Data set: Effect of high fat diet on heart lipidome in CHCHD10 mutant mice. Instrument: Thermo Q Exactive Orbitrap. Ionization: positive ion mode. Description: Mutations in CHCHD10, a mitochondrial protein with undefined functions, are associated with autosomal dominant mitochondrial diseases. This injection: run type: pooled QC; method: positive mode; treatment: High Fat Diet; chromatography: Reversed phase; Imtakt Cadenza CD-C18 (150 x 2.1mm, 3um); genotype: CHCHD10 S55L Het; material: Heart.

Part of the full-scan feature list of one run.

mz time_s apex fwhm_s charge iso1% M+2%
1004.7877 1346 1.1e6 8 1 65 -
389.3042 1346 8.2e5 11 - - -
988.8516 1346 7.8e5 11 1 83 -
676.6570 1346 7.3e5 8 - - -
887.7287 1346 6.4e5 9 - - -
628.5842 1346 6.3e5 6 - - -
1008.7972 1346 5.9e5 17 1 77 -
838.6694 1346 5.7e5 9 1 62 -
827.7105 1346 4.1e5 22 - - -
764.5200 1346 4.1e5 26 - - -
838.7108 1346 3.6e5 8 - - -
1056.8193 1348 5.4e6 10 1 71 -
662.6432 1348 5.3e6 11 1 50 13
835.5986 1348 3.3e6 8 1 61 -
644.6333 1348 3.2e6 11 1 53 14
853.7271 1348 1.3e6 15 1 57 -
856.7163 1348 9.2e5 11 1 48 -
633.5811 1348 8.1e5 8 1 31 -
619.5660 1348 7.5e5 10 1 55 -
960.8194 1348 7.5e5 14 - - -
385.2729 1348 6.7e5 10 - - -
1039.7923 1348 6.5e5 6 1 81 -
744.6474 1348 6.5e5 12 1 60 -
1014.8690 1348 6.4e5 10 1 82 -
974.8359 1348 6.0e5 11 1 72 -
956.7885 1348 5.6e5 14 1 56 -
1028.7990 1348 4.9e5 8 - - -
785.5881 1348 4.4e5 39 - - -
916.7091 1348 3.9e5 15 - - -
613.5703 1349 5.1e6 8 1 59 -
819.6241 1349 5.0e6 8 1 63 25
841.6795 1349 2.6e6 10 1 53 -
726.6375 1349 1.6e6 8 1 51 -
706.6327 1349 8.0e5 7 - - -
784.6992 1349 6.0e5 7 - - -
843.6980 1349 5.5e5 8 - - -
840.6821 1349 4.6e5 7 - - -
723.7318 1350 4.5e6 7 1 52 14
737.7478 1350 4.4e6 7 1 59 18
1170.8498 1350 3.4e6 8 1 69 32
812.6542 1350 3.3e6 10 - - -
627.5347 1350 1.9e6 8 - - -
658.6100 1350 1.9e6 5 - - -
600.6055 1350 1.5e6 7 1 40 -
694.6810 1350 1.5e6 7 1 30 -
718.6339 1350 1.4e6 14 1 49 -
840.7247 1350 7.9e5 10 1 52 -
769.5562 1350 7.2e5 15 - - -
1153.8252 1350 7.0e5 5 1 75 -
673.5173 1350 5.6e5 8 - - -
282.2785 1350 5.3e5 26 - - -
794.5657 1350 5.3e5 17 1 72 -
825.4833 1350 5.1e5 5 - - -
740.5209 1350 4.8e5 5 - - -
666.6377 1350 4.4e5 8 - - -
370.4037 1350 4.3e5 4 - - -
1061.7736 1350 3.5e5 8 - - -
608.6692 1352 7.0e6 8 1 47 11
700.6232 1352 3.4e6 7 1 47 -
1058.8176 1352 2.7e6 10 1 63 32
1030.8033 1352 2.3e6 12 - - -
680.6642 1352 2.2e6 7 1 47 -
796.6319 1352 2.0e6 11 - - -
915.7820 1352 1.2e6 15 - - -
766.6901 1352 7.1e5 8 - - -
264.2679 1352 7.0e5 10 - - -
823.7155 1352 6.9e5 7 - - -
1082.8328 1352 5.1e5 8 1 67 -
990.7867 1352 4.9e5 8 - - -
1106.8350 1352 4.7e5 7 - - -
361.2730 1352 4.7e5 4 - - -
1016.8006 1352 4.6e5 11 - - -
695.0107 1352 4.5e5 17 - - -
573.4870 1353 8.4e6 10 1 38 -
734.6281 1353 6.6e6 10 1 56 17
647.4589 1353 5.7e6 8 1 41 -
798.6423 1353 5.0e6 15 1 48 15
659.5944 1353 4.6e6 10 1 50 13
676.6224 1353 2.6e6 7 1 42 -
547.4717 1353 2.0e6 8 1 43 -
908.7882 1353 1.7e6 22 1 53 28
858.7182 1353 1.2e6 14 1 64 -
409.3301 1353 1.0e6 7 - - -
651.5264 1353 9.4e5 10 - - -
752.6733 1353 9.1e5 5 - - -
1075.8402 1353 7.6e5 8 1 72 -
778.6883 1353 7.1e5 10 - - -
792.7045 1353 5.8e5 7 - - -
899.7680 1353 5.2e5 11 - - -
961.8240 1353 3.7e5 11 - - -
656.5811 1354 5.8e6 8 1 48 -
920.3097 1354 5.4e6 10 - - -
921.3105 1354 5.2e6 10 1 74 41
935.8079 1354 1.7e6 21 - - -
832.7024 1354 1.5e6 18 1 49 -
1006.7798 1354 8.1e5 8 1 61 -
383.3147 1354 7.2e5 7 - - -
720.6848 1354 4.2e5 7 - - -
882.7175 1356 4.8e5 19 1 55 -
617.5123 1357 3.6e6 13 1 44 -
